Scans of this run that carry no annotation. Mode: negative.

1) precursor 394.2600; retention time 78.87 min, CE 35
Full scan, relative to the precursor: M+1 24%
350.366 100

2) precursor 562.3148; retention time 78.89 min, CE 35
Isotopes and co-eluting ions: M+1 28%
502.324 100

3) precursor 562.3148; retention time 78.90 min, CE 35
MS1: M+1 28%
502.321 100
503.364 7

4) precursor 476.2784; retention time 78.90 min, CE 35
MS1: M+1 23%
279.250 100

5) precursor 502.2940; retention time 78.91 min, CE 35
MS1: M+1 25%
242.135 5
277.310 100
442.504 3

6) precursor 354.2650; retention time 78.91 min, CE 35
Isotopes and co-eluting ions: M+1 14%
128.052 17
145.026 3
170.958 5
182.986 8
192.966 3
199.157 5
211.147 10
223.127 12
230.292 6
238.161 7
251.159 5
257.315 4
259.186 3
260.080 27
266.268 13
283.108 11
283.985 7
285.194 9
293.253 6
295.241 5
300.085 5
308.258 16
310.328 51
311.108 12
318.097 12
336.228 100
337.261 64
338.287 11
339.234 10

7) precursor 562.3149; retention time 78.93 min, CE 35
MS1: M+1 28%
502.297 100

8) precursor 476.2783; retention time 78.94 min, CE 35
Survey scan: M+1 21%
279.268 100

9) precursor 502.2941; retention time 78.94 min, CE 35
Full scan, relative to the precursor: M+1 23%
277.281 100
441.355 3
459.423 6

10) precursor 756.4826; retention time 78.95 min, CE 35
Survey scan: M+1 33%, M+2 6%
239.227 41
277.244 48
281.343 6
502.391 100
557.464 3
712.475 4
738.503 4

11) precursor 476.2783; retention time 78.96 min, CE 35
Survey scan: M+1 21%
279.288 100
280.282 76

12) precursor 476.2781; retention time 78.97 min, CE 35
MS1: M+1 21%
279.229 100

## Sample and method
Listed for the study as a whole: food metagenome, blank sample
MS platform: LTQ-FT (Thermo Fisher Scientific)
Sample: food: Natto; organism: food metagenome
Project: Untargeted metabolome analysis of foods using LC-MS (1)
